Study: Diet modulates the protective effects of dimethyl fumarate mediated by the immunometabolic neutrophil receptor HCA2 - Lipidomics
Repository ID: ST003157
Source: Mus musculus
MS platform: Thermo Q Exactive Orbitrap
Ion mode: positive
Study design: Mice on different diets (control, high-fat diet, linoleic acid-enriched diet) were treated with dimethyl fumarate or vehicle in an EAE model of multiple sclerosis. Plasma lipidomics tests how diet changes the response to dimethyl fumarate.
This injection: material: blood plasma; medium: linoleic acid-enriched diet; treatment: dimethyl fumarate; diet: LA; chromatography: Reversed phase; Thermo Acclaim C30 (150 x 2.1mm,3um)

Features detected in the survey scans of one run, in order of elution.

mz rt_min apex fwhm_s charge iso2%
1290.209 22.05 2.0e6 12 - -
1962.783 22.05 1.8e6 12 1 -
1315.282 22.05 1.5e6 12 - -
1961.860 22.05 1.5e6 12 - -
1338.204 22.05 1.3e6 12 1 -
688.604 22.05 1.0e6 12 - -
687.605 22.05 8.8e5 12 - -
965.852 22.05 7.9e5 12 - -
1081.959 22.05 6.7e5 12 - -
905.836 22.05 5.1e5 15 - -
820.739 22.05 4.3e5 20 - -
1195.126 22.09 5.7e6 9 1 47
1312.190 22.09 5.0e6 12 1 55
1286.177 22.09 4.3e6 12 1 55
1910.754 22.09 3.6e6 12 1 104
397.383 22.09 2.8e6 12 - -
645.618 22.09 2.7e6 17 1 -
974.912 22.09 2.6e6 12 1 -
1978.809 22.09 2.1e6 23 - -
656.634 22.09 2.1e6 12 1 -
834.828 22.09 2.0e6 9 - -
944.902 22.09 1.8e6 12 - -
672.578 22.09 1.5e6 20 - -
1297.164 22.09 1.0e6 15 - -
1928.782 22.09 1.0e6 9 - -
1990.809 22.09 4.8e5 12 - -
768.711 22.09 3.9e5 56 - -
619.603 22.15 1.1e7 12 1 -
918.886 22.15 6.9e6 12 - -
948.897 22.15 6.2e6 12 1 -
922.881 22.15 3.9e6 12 1 21
923.841 22.15 3.4e6 9 1 -
808.813 22.15 1.5e6 12 - -
953.853 22.15 1.1e6 12 1 -
1322.177 22.15 1.0e6 15 1 -
949.857 22.15 6.4e5 15 - -
1271.148 22.15 4.7e5 20 - -
892.871 22.20 1.3e7 12 1 -
593.588 22.20 1.1e7 15 1 10
897.826 22.20 7.6e6 12 1 -
696.579 22.20 1.1e6 31 - -
927.838 22.20 7.5e5 12 1 -
1524.423 22.20 4.8e5 11 - -
1992.829 22.20 4.7e5 17 1 -
552.507 22.20 4.5e5 11 - -
944.847 22.20 4.3e5 20 - -
1133.041 22.20 3.7e5 20 - -
866.856 22.24 7.5e6 11 1 19
871.811 22.24 6.6e6 11 1 -
988.929 22.24 5.0e6 14 1 27
701.622 22.24 3.7e6 11 1 -
696.666 22.24 3.4e6 14 1 13
1352.222 22.24 2.9e6 11 1 -
621.618 22.24 2.8e6 15 1 -
993.884 22.24 1.4e6 14 1 -
2004.829 22.24 9.9e5 8 1 -
1351.209 22.24 7.7e5 14 - -
848.844 22.24 6.0e5 11 - -
1999.886 22.24 5.1e5 14 - -
853.801 22.24 3.5e5 14 - -
717.602 22.24 2.3e5 26 - -
1349.282 22.29 9.5e6 11 1 48
1354.237 22.29 5.9e6 11 1 50
967.868 22.29 3.5e6 11 1 24
1979.819 22.29 2.9e6 17 - -
2006.848 22.29 2.8e6 11 1 98
2001.904 22.29 1.9e6 11 1 -
941.853 22.29 1.4e6 14 1 -
1014.944 22.29 1.1e6 17 1 -
1047.986 22.29 6.4e5 14 1 -
822.828 22.29 4.6e5 11 - -
663.630 22.29 4.3e5 17 - -
1261.171 22.29 4.1e5 8 - -
933.907 22.29 3.3e5 11 - -
745.709 22.29 3.1e5 16 - -
1368.254 22.29 2.4e5 14 - -
670.651 22.33 1.1e7 11 1 12
1306.244 22.33 1.0e7 8 1 -
936.897 22.33 6.4e6 14 1 21
675.606 22.33 4.7e6 11 1 12
1974.874 22.33 3.2e6 11 - -
1953.799 22.33 2.3e6 23 1 -
1948.859 22.33 2.0e6 11 1 -
1021.969 22.33 1.9e6 11 1 -
906.887 22.33 6.4e5 11 1 -
607.603 22.33 5.7e5 23 - -
1987.880 22.33 5.0e5 20 1 -
716.634 22.33 4.8e5 14 - -
888.877 22.33 3.8e5 11 - -
971.866 22.33 3.7e5 17 - -
911.842 22.33 3.5e5 11 - -
649.593 22.33 2.8e5 17 - -
1363.292 22.33 2.6e5 14 - -
975.819 22.33 2.5e5 11 - -
1002.945 22.38 1.4e6 11 1 29
1268.146 22.38 1.1e6 11 1 53
673.651 22.38 9.1e5 11 1 -
862.861 22.38 5.4e5 11 1 -
1348.191 22.38 4.2e5 26 1 -
1990.908 22.38 3.9e5 11 - -
